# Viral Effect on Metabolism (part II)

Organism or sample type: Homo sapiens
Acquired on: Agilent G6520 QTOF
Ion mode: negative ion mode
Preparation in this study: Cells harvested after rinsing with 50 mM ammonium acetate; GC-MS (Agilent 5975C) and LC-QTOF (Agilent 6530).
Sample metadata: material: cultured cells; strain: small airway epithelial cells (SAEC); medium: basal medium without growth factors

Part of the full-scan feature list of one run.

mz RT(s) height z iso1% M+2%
365.227 971 2.3e3 - - -
390.020 971 1.5e3 - - -
693.117 972 2.1e3 1 31 -
338.062 974 1.5e3 - - -
512.080 975 2.0e3 1 26 -
188.940 975 1.5e3 - - -
534.064 976 1.3e3 - - -
242.967 977 2.2e3 - - -
225.078 977 1.3e3 - - -
122.133 978 1.4e3 - - -
226.994 979 1.5e3 - - -
369.000 980 2.4e3 - - -
143.012 981 3.5e3 - - -
271.014 982 1.4e3 - - -
253.218 982 1.2e3 - - -
463.293 985 2.2e3 - - -
477.331 987 1.4e3 - - -
318.146 987 1.2e3 - - -
188.939 988 1.9e3 - - -
156.950 988 1.3e3 - - -
415.278 989 1.3e3 - - -
423.277 990 1.7e3 - - -
409.279 990 1.5e3 - - -
174.957 992 2.1e3 - - -
608.383 992 1.6e3 - - -
626.043 992 1.5e3 - - -
463.288 993 2.3e3 1 40 -
230.992 993 1.3e3 - - -
474.281 994 1.7e3 - - -
255.026 994 1.5e3 - - -
409.273 994 1.3e3 - - -
247.061 995 3.9e3 - - -
297.202 995 2.0e3 - - -
132.999 995 1.7e3 - - -
249.017 997 3.6e3 - - -
365.229 997 2.2e3 - - -
192.903 999 1.4e3 - - -
271.022 1002 1.5e3 - - -
176.980 1002 1.3e3 - - -
216.925 1002 1.3e3 - - -
78.960 1003 2.8e3 - - -
505.263 1003 1.6e3 - - -
514.292 1003 1.2e3 - - -
291.031 1004 2.8e3 - - -
118.953 1004 1.5e3 - - -
533.258 1004 1.3e3 - - -
176.937 1004 1.3e3 - - -
531.273 1005 2.0e3 - - -
118.951 1005 1.6e3 - - -
96.970 1005 1.3e3 - - -
134.928 1005 1.3e3 - - -
295.001 1005 1.3e3 - - -
477.324 1006 1.3e3 - - -
234.914 1007 1.6e3 - - -
253.215 1007 1.4e3 - - -
305.571 1009 1.3e3 - - -
181.009 1010 2.6e3 - - -
186.995 1010 1.9e3 - - -
237.092 1010 1.7e3 - - -
156.950 1010 1.7e3 - - -
215.036 1010 1.2e3 - - -
307.077 1010 1.2e3 - - -
655.108 1011 2.2e3 1 32 -
134.973 1011 1.2e3 - - -
317.058 1012 3.5e3 - - -
297.202 1012 2.2e3 - - -
339.036 1012 1.4e3 - - -
272.088 1012 1.3e3 - - -
671.080 1013 2.4e3 1 33 -
365.236 1014 1.8e3 - - -
271.083 1015 1.6e3 - - -
419.268 1017 1.4e3 - - -
517.283 1017 1.3e3 - - -
489.276 1018 2.8e3 - - -
209.072 1019 2.3e3 - - -
448.270 1019 2.1e3 - - -
286.101 1019 1.2e3 - - -
132.937 1020 2.5e3 - - -
445.282 1020 1.3e3 - - -
249.020 1021 3.6e3 1 16 -
364.238 1023 2.2e3 - - -
291.101 1023 1.5e3 - - -
234.918 1023 1.3e3 - - -
365.230 1024 2.5e3 - - -
384.032 1024 1.8e3 - - -
176.932 1024 1.5e3 - - -
271.025 1026 2.3e3 - - -
192.904 1027 1.6e3 - - -
205.054 1028 1.7e3 - - -
194.940 1029 3.1e3 - - -
235.181 1029 1.5e3 - - -
474.285 1030 1.7e3 - - -
406.248 1030 1.3e3 - - -
132.998 1031 1.9e3 - - -
474.279 1031 1.7e3 - - -
116.928 1031 1.5e3 - - -
432.266 1033 2.2e3 - - -
445.289 1033 1.7e3 - - -
325.019 1033 1.4e3 - - -
431.267 1033 1.2e3 - - -
487.281 1034 2.6e3 - - -
463.294 1034 2.5e3 - - -
156.950 1034 2.2e3 - - -
220.066 1034 1.6e3 - - -
130.994 1034 1.3e3 - - -
229.045 1035 1.4e3 - - -
249.022 1036 4.0e3 - - -
261.072 1036 1.8e3 - - -
423.283 1036 1.7e3 - - -
463.287 1037 2.8e3 - - -
229.047 1037 1.6e3 - - -
291.214 1037 1.6e3 - - -
262.075 1037 1.5e3 - - -
475.299 1038 2.0e3 - - -
180.993 1038 1.2e3 - - -
489.279 1039 2.9e3 - - -
209.069 1039 2.4e3 - - -
624.407 1039 1.6e3 - - -
269.042 1039 1.5e3 - - -
196.995 1040 2.4e3 - - -
477.330 1040 1.7e3 - - -
431.274 1040 1.2e3 - - -
391.249 1041 2.5e3 - - -
263.039 1041 2.1e3 - - -
609.353 1041 2.0e3 - - -
490.298 1041 1.4e3 - - -
287.226 1041 1.2e3 - - -
291.101 1042 1.8e3 - - -
291.213 1042 1.3e3 - - -
419.265 1043 1.5e3 - - -
517.281 1043 1.4e3 - - -
460.305 1043 1.4e3 - - -
476.334 1044 3.9e3 - - -
303.084 1044 2.3e3 - - -
499.279 1044 1.5e3 - - -
461.291 1045 2.6e3 - - -
271.079 1045 1.7e3 - - -
347.039 1045 1.5e3 - - -
258.922 1046 2.4e3 - - -
176.982 1046 1.5e3 - - -
261.127 1046 1.3e3 - - -
254.023 1046 1.2e3 - - -
120.038 1047 3.9e3 - - -
227.202 1047 2.7e3 - - -
253.217 1047 2.6e3 - - -
241.217 1047 2.2e3 - - -
281.249 1047 2.2e3 - - -
957.970 1047 2.1e3 - - -
940.001 1047 2.1e3 - - -
337.232 1047 2.0e3 - - -
445.287 1047 1.7e3 - - -
351.094 1047 1.5e3 - - -
488.284 1047 1.3e3 - - -
336.898 1047 1.3e3 - - -
271.032 1048 2.2e3 - - -
462.284 1048 1.3e3 - - -
174.059 1049 2.3e3 - - -
583.344 1049 2.3e3 - - -
301.235 1049 1.2e3 - - -
232.178 1049 1.2e3 - - -
255.024 1050 1.6e3 - - -
326.059 1050 1.6e3 - - -
881.025 1050 1.4e3 - - -
291.216 1051 1.9e3 - - -
262.074 1051 1.4e3 - - -
286.072 1052 1.8e3 - - -
325.020 1052 1.5e3 - - -
435.286 1053 4.2e3 - - -
490.294 1053 1.4e3 - - -
485.259 1053 1.3e3 - - -
621.356 1053 1.3e3 - - -
318.261 1054 3.3e3 - - -
419.274 1054 1.8e3 - - -
474.285 1054 1.6e3 - - -
253.071 1055 2.6e3 - - -
359.201 1055 1.7e3 - - -
565.320 1055 1.5e3 - - -
418.252 1056 1.7e3 - - -
276.222 1057 3.0e3 - - -
156.949 1057 2.1e3 - - -
343.074 1058 1.5e3 - - -
261.128 1058 1.2e3 - - -
312.988 1058 1.2e3 - - -
515.294 1059 1.4e3 - - -
514.299 1061 1.7e3 - - -
419.268 1062 1.6e3 - - -
297.007 1063 1.3e3 - - -
155.947 1064 2.8e3 - - -
192.068 1064 1.5e3 - - -
460.308 1064 1.5e3 - - -
450.312 1065 2.5e3 - - -
271.027 1065 2.1e3 - - -
275.106 1065 1.8e3 - - -
94.981 1065 1.3e3 - - -
194.940 1066 3.5e3 - - -
517.278 1066 1.3e3 - - -
423.277 1067 1.8e3 - - -
274.054 1067 1.2e3 - - -
592.331 1068 1.4e3 - - -
404.232 1068 1.3e3 - - -
202.054 1069 2.1e3 - - -
515.286 1069 1.5e3 - - -
194.952 1072 3.0e3 - - -
174.069 1072 2.3e3 - - -
263.050 1072 1.7e3 - - -
220.078 1072 1.6e3 - - -
171.148 1072 1.3e3 - - -
205.064 1072 1.3e3 - - -
193.065 1073 3.6e3 - - -
174.965 1073 3.6e3 - - -
209.081 1074 2.6e3 - - -
227.212 1074 1.3e3 - - -
132.944 1075 2.3e3 - - -
176.990 1075 1.4e3 - - -
192.033 1076 3.8e3 - - -
742.068 1076 3.6e3 - - -
134.045 1076 1.8e3 - - -
199.055 1076 1.3e3 - - -
272.008 1077 2.1e3 - - -
409.284 1077 1.5e3 - - -
391.251 1078 2.0e3 - - -
983.998 1078 1.9e3 - - -
1034.991 1078 1.6e3 - - -
622.991 1078 1.4e3 - - -
616.980 1079 3.4e3 1 20 -
167.025 1079 2.1e3 - - -
271.079 1079 1.6e3 - - -
179.030 1079 1.5e3 - - -
365.228 1080 2.5e3 - - -
474.280 1080 1.5e3 - - -
291.100 1080 1.4e3 - - -
248.973 1081 4.1e3 - - -
334.145 1081 1.3e3 - - -
220.888 1083 1.3e3 - - -
473.281 1084 3.9e3 - - -
419.272 1084 2.0e3 - - -
625.397 1084 1.3e3 - - -
237.091 1086 1.2e3 - - -
325.021 1087 1.4e3 - - -
206.968 1088 1.7e3 - - -
414.252 1088 1.7e3 - - -
304.171 1088 1.7e3 - - -
359.201 1088 1.7e3 - - -
274.053 1088 1.3e3 - - -
263.038 1089 1.8e3 - - -
490.299 1089 1.3e3 - - -
475.299 1090 1.8e3 - - -
249.026 1091 3.0e3 - - -
129.020 1091 2.7e3 - - -
461.284 1091 2.5e3 - - -
235.181 1091 1.3e3 - - -
254.023 1092 1.4e3 - - -
461.288 1093 2.8e3 - - -
609.353 1093 2.1e3 - - -
448.269 1093 2.1e3 - - -
375.183 1093 1.7e3 - - -
460.308 1094 1.3e3 - - -
365.229 1095 2.4e3 - - -
204.913 1095 2.1e3 - - -
123.035 1095 1.3e3 - - -
514.299 1096 1.7e3 - - -
499.274 1096 1.4e3 - - -
138.941 1097 3.7e3 - - -
450.314 1097 2.5e3 - - -
186.983 1097 1.4e3 - - -
241.217 1097 1.3e3 - - -
286.102 1097 1.3e3 - - -
423.321 1097 1.2e3 - - -
463.288 1098 2.6e3 - - -
271.029 1098 2.4e3 - - -
375.179 1098 1.9e3 - - -
168.987 1098 1.4e3 - - -
233.925 1098 1.3e3 - - -
517.282 1099 1.3e3 - - -
487.281 1100 2.7e3 - - -
291.103 1100 1.6e3 - - -
345.007 1100 1.2e3 - - -
202.054 1101 2.2e3 - - -
255.024 1101 1.5e3 - - -
188.939 1101 1.3e3 - - -
325.019 1102 1.7e3 - - -
418.248 1102 1.6e3 - - -
291.214 1103 1.6e3 - - -
515.288 1103 1.3e3 - - -
351.094 1103 1.3e3 - - -
122.968 1104 2.9e3 - - -
417.270 1104 1.9e3 - - -
404.232 1104 1.7e3 - - -
186.987 1104 1.5e3 - - -
375.183 1104 1.5e3 - - -
406.247 1105 1.3e3 - - -
435.286 1106 4.2e3 - - -
583.344 1106 1.9e3 - - -
445.289 1106 1.5e3 - - -
284.268 1107 2.2e3 - - -
347.212 1107 1.7e3 - - -
312.987 1108 1.5e3 - - -
511.290 1108 1.2e3 - - -
391.250 1109 2.1e3 - - -
195.035 1109 1.3e3 - - -
291.105 1110 1.4e3 - - -
431.273 1110 1.3e3 - - -
423.276 1111 2.2e3 - - -
608.384 1111 1.7e3 - - -
533.261 1111 1.3e3 - - -
477.329 1112 1.6e3 - - -
220.065 1112 1.5e3 - - -
291.102 1112 1.4e3 - - -
599.378 1113 2.9e3 - - -
186.982 1113 1.6e3 - - -
375.179 1114 1.8e3 - - -
271.079 1114 1.5e3 - - -
624.407 1115 1.6e3 - - -
186.984 1115 1.4e3 - - -
565.321 1116 1.7e3 - - -
249.024 1117 3.6e3 - - -
176.930 1117 1.4e3 - - -
171.139 1118 1.7e3 - - -
143.108 1118 1.4e3 - - -
430.248 1118 1.3e3 - - -
234.921 1121 1.4e3 - - -
325.022 1122 1.7e3 - - -
469.985 1123 2.3e3 - - -
440.039 1124 3.4e3 - - -
436.056 1124 1.3e3 - - -
503.998 1125 3.5e3 1 23 -
158.925 1125 1.7e3 - - -
755.457 1125 1.5e3 - - -
408.012 1125 1.5e3 - - -
346.056 1126 3.1e3 - - -
463.022 1126 1.8e3 - - -
853.056 1126 1.3e3 - - -
485.962 1127 2.2e3 - - -
271.081 1131 1.9e3 - - -
297.201 1133 1.8e3 - - -
235.181 1134 1.4e3 - - -
325.021 1135 1.7e3 - - -
409.276 1135 1.5e3 - - -
291.103 1135 1.5e3 - - -
271.027 1136 2.5e3 - - -
286.048 1137 1.5e3 - - -
968.000 1137 1.4e3 - - -
180.992 1137 1.2e3 - - -
489.278 1138 2.7e3 - - -
423.275 1138 1.9e3 - - -
186.982 1138 1.8e3 - - -
490.292 1138 1.3e3 - - -
474.281 1139 1.7e3 - - -
339.033 1139 1.3e3 - - -
565.317 1139 1.2e3 - - -
254.023 1140 1.2e3 - - -
445.286 1141 1.4e3 - - -
608.383 1141 1.4e3 - - -
462.280 1141 1.2e3 - - -
301.235 1142 1.6e3 - - -
418.253 1142 1.4e3 - - -
263.038 1143 2.0e3 - - -
515.287 1143 1.5e3 - - -
474.275 1143 1.3e3 - - -
253.070 1144 2.7e3 - - -
409.279 1144 1.8e3 - - -
261.127 1144 1.4e3 - - -
499.272 1144 1.3e3 - - -
364.238 1145 2.7e3 - - -
463.282 1145 2.2e3 - - -
304.170 1145 1.7e3 - - -
436.283 1145 1.3e3 - - -
186.978 1146 1.9e3 - - -
132.998 1147 1.8e3 - - -
423.276 1148 2.4e3 - - -
351.095 1149 1.5e3 - - -
220.068 1150 1.3e3 - - -
216.052 1153 3.2e3 - - -
172.062 1153 2.6e3 - - -
368.998 1153 2.6e3 - - -
380.001 1153 2.5e3 - - -
364.025 1154 2.0e3 - - -
196.061 1154 1.4e3 - - -
278.154 1154 1.2e3 - - -
233.925 1156 1.4e3 - - -
376.943 1158 2.9e3 - - -
241.013 1160 1.8e3 - - -
419.266 1160 1.4e3 - - -
173.079 1160 1.3e3 - - -
489.279 1162 2.4e3 - - -
287.224 1165 1.5e3 - - -
418.248 1165 1.5e3 - - -
318.262 1167 3.7e3 - - -
156.948 1167 3.1e3 - - -
591.336 1168 1.7e3 - - -
415.280 1168 1.3e3 - - -
511.266 1168 1.3e3 - - -
419.270 1169 1.6e3 - - -
291.101 1170 1.4e3 - - -
479.971 1171 1.4e3 - - -
443.018 1172 3.1e3 1 23 -
365.228 1172 2.0e3 - - -
134.973 1172 1.6e3 - - -
808.116 1173 3.5e3 1 32 -
403.555 1173 3.1e3 - - -
